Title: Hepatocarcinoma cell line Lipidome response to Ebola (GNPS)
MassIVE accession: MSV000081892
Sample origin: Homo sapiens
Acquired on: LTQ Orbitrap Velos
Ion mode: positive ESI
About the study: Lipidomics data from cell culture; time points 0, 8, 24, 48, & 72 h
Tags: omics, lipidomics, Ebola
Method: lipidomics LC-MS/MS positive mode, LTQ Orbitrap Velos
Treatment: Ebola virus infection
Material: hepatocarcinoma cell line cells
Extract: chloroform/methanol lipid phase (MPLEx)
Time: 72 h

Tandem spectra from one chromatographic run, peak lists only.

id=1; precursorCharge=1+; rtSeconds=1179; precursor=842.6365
655.751 8
656.680 10
657.688 100
659.652 1
696.908 3
701.669 4
782.691 1
783.644 8
784.709 25
824.781 1
833.761 1

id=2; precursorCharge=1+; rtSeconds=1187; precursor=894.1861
603.609 1
612.336 2
683.258 2
707.955 2
708.764 11
709.844 2
747.721 1
757.190 2
771.252 30
786.092 4
787.178 58
788.743 2
789.464 2
795.901 1
808.764 11
809.712 1
833.761 2
834.779 5
845.155 12
859.106 16
861.232 7
863.368 1
875.735 12
876.655 30
877.292 100
878.823 2

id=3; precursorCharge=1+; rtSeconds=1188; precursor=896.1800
389.332 2
564.352 2
755.410 1
759.110 3
771.179 2
772.152 6
773.094 26
787.231 4
788.138 6
789.117 52
790.142 2
790.921 1
809.480 2
810.758 4
811.692 1
834.598 2
835.638 4
836.604 2
847.158 8
847.970 1
861.147 17
862.707 1
863.531 2
865.792 1
877.193 5
878.509 32
879.202 100
879.996 3

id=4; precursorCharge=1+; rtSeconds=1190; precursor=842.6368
655.641 5
656.640 10
657.635 100
701.607 24
782.830 1
783.662 3
784.664 21
798.928 2

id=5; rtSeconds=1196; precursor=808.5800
184.132 85
623.657 3
624.616 15
625.635 4
628.712 1
747.781 10
748.645 100
749.623 28

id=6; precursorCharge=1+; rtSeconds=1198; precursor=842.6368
655.682 4
656.829 5
657.647 100
659.536 1
701.535 12
744.696 1
782.859 1
783.692 1
784.638 44
785.514 2
799.367 2
807.600 1

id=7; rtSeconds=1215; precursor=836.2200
184.052 100
185.073 10
186.187 2
207.927 6
528.420 2
629.730 6
630.725 2
650.896 3
651.664 25
652.746 4
653.743 2
699.316 1
729.407 1
738.801 3
748.602 2
749.689 11
775.775 4
776.653 16
777.655 9
787.224 2
792.546 2
801.300 1
806.014 2
817.923 2
819.247 13

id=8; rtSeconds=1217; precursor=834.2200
184.051 39
629.663 1
649.639 5
650.617 17
651.671 5
697.198 1
727.183 2
747.570 4
773.774 12
774.618 100
775.606 31
785.388 2
801.240 1
815.863 2
817.212 10

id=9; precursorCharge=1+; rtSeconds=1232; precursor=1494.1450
734.677 94
735.734 4
748.683 15
760.690 100
761.703 6
774.725 16
775.727 1
845.816 1
917.766 5
943.857 5
1435.249 8

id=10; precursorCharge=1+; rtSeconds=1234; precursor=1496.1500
734.666 78
735.673 90
736.651 27
748.659 11
749.645 15
750.757 3
760.699 79
761.678 100
762.656 32
774.698 12
775.695 17
776.753 6
819.638 1
820.808 1
845.668 1
846.795 2
917.748 5
918.772 6
919.776 2
943.676 4
944.751 7
945.711 3
1435.400 1
1436.225 5
1437.159 6

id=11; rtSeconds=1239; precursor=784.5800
125.000 2
146.982 36
147.985 2
184.074 100
577.520 2
578.523 13
579.527 5
599.501 5
600.506 29
601.509 13
723.488 1
724.498 15
725.501 8
784.578 8

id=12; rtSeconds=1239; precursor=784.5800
184.057 14
599.578 2
600.587 15
601.573 4
723.767 13
724.618 100
725.555 31

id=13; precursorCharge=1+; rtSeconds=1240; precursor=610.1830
147.066 4
149.045 18
167.056 3
221.085 35
225.043 3
239.095 12
267.000 12
268.979 1
281.052 21
285.010 32
299.062 18
326.966 3
339.039 1
341.018 1
344.977 5
355.071 100
373.081 1
400.985 17
415.037 11
418.996 6
489.057 2

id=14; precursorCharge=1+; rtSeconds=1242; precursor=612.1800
149.045 25
151.042 5
221.085 39
222.085 12
223.081 13
239.095 14
241.092 6
267.000 10
268.000 5
268.997 6
281.052 21
282.052 9
283.049 13
285.010 27
286.010 11
287.007 16
299.062 15
300.063 7
301.059 12
355.071 74
356.071 56
357.068 100
400.984 7
401.986 8
402.983 19
416.038 6
417.035 13
420.993 7

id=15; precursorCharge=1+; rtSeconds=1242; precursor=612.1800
221.181 5
222.104 2
223.206 2
267.022 2
281.145 5
282.123 2
283.082 3
301.181 1
355.128 63
356.127 50
357.115 100
371.089 2
372.178 2
373.127 5
491.098 1
578.247 2
579.216 8
594.222 1
595.239 4

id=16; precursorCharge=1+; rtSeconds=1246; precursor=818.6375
184.135 8
391.324 1
504.448 1
552.804 2
595.008 1
596.218 1
633.666 32
663.316 1
677.578 90
690.339 2
760.625 100
775.579 3
799.883 2

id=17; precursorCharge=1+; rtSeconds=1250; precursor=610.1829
147.066 3
149.045 15
167.056 2
221.085 30
225.044 2
239.095 10
267.000 9
281.052 19
285.010 24
299.062 14
326.966 2
339.040 1
341.017 1
344.978 4
355.071 100
373.081 1
400.985 14
415.038 11
418.996 5
489.055 2

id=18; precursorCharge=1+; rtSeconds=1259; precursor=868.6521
181.950 5
182.873 6
212.953 7
216.254 8
227.896 8
244.180 5
246.812 8
266.064 13
280.746 7
377.827 9
445.271 8
463.088 6
477.517 6
478.334 8
504.345 100
528.329 10
530.359 11
557.414 6
557.463 6
561.019 5
586.340 15
603.534 11
607.627 6
638.831 8
683.603 21
713.987 7
808.570 22

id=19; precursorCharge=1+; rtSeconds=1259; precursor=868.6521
478.426 2
504.423 33
530.410 4
531.160 1
560.342 1
568.963 1
586.454 8
603.655 4
612.455 2
683.693 73
684.380 2
770.746 1
783.788 2
786.696 3
808.730 23
809.721 5
810.718 100

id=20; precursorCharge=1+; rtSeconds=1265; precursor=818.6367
184.096 2
476.432 1
478.435 3
479.232 2
504.445 14
505.320 5
506.506 5
507.584 2
517.437 1
530.480 7
531.586 2
603.602 2
629.690 2
631.944 2
633.657 91
663.800 5
664.750 5
666.044 2
675.876 7
676.841 15
677.651 100
690.322 2
691.149 2
759.630 11
760.717 30
775.692 6
789.116 3
800.804 2

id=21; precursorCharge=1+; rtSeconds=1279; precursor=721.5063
184.130 97
185.090 22
245.142 9
379.256 8
385.345 16
420.739 10
444.457 8
471.320 10
489.541 14
514.272 8
520.595 13
531.328 25
565.451 15
578.229 36
579.116 16
579.895 53
580.680 100
585.689 8
591.498 26
596.650 31
597.714 33
633.560 11
634.784 8
661.760 17
663.512 51
665.575 13
685.661 12
703.649 29

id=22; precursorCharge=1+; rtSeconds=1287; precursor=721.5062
95.931 4
114.104 3
183.929 4
184.074 100
185.078 24
186.078 13
280.726 4
294.778 4
314.867 4
388.661 4
411.103 5
427.325 4
442.671 5
445.218 5
578.328 4
580.526 6
633.631 5
693.985 4

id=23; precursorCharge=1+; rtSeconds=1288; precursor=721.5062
172.002 5
184.080 100
185.062 24
186.181 24
239.163 5
255.278 5
275.326 4
283.334 6
415.143 10
435.369 14
437.322 5
475.565 10
480.710 5
507.429 5
538.716 6
549.481 4
577.616 5
578.651 9
579.701 31
580.710 67
596.708 24
597.722 6
608.336 4
661.667 16
663.463 7
702.896 16
703.717 9
704.664 13

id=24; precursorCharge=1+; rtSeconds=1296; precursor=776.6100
184.105 100
185.067 20
186.102 2
651.696 11
652.662 8

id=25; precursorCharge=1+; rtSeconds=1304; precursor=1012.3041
248.964 3
266.967 6
281.041 22
285.058 3
299.071 5
325.057 6
341.052 14
355.075 39
359.106 5
371.075 11
429.093 100
445.210 13
503.053 75
519.249 10
577.228 3
651.197 3
724.881 6
755.425 2
834.808 3
947.401 3
961.188 4
961.909 6
963.196 83
965.782 4
976.762 3
977.450 23
995.022 2
996.184 2

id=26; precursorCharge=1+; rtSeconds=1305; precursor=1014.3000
241.727 5
281.080 22
282.213 12
283.103 4
298.986 7
324.897 5
341.106 4
355.134 28
356.204 27
357.153 16
371.122 14
372.325 7
373.243 7
429.190 41
430.143 26
431.171 23
445.216 10
447.198 8
503.246 30
504.133 32
505.187 37
534.483 4
808.950 5
910.627 5
949.335 8
964.340 20
965.428 100
979.496 29

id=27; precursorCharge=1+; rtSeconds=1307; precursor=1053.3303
549.523 27
558.452 22
632.721 23
633.517 26
744.175 29
769.303 23
797.517 25
821.562 23
834.592 27
836.387 27
860.698 52
871.761 26
877.664 33
892.021 53
896.625 58
940.017 27
960.882 30
965.140 24
966.151 100
969.879 55
992.710 29
994.881 63
1009.645 29
1010.972 33
1011.716 30
1018.602 25
1035.891 30
1036.882 72

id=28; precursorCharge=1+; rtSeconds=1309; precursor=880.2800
149.045 1
163.061 4
207.070 2
223.064 4
225.045 2
237.080 100
238.081 26
239.077 22
299.063 1
311.099 6
312.100 2
313.097 2

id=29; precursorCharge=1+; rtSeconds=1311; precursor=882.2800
163.061 4
165.056 2
207.031 1
223.065 4
225.058 3
237.080 100
238.080 46
239.076 59
240.077 12
241.073 3
311.099 5
312.099 3
313.096 4
314.100 2

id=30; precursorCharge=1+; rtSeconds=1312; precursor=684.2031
147.066 6
149.045 32
167.056 5
207.033 7
209.012 2
221.085 47
223.064 7
225.044 32
227.023 1
239.096 16
267.000 8
281.052 19
285.010 22
295.104 4
299.063 15
324.987 3
326.966 1
341.019 100
342.997 2
344.978 1
355.071 72
359.029 89
400.986 17
415.038 3
418.997 6
429.090 44
475.005 8
489.056 2
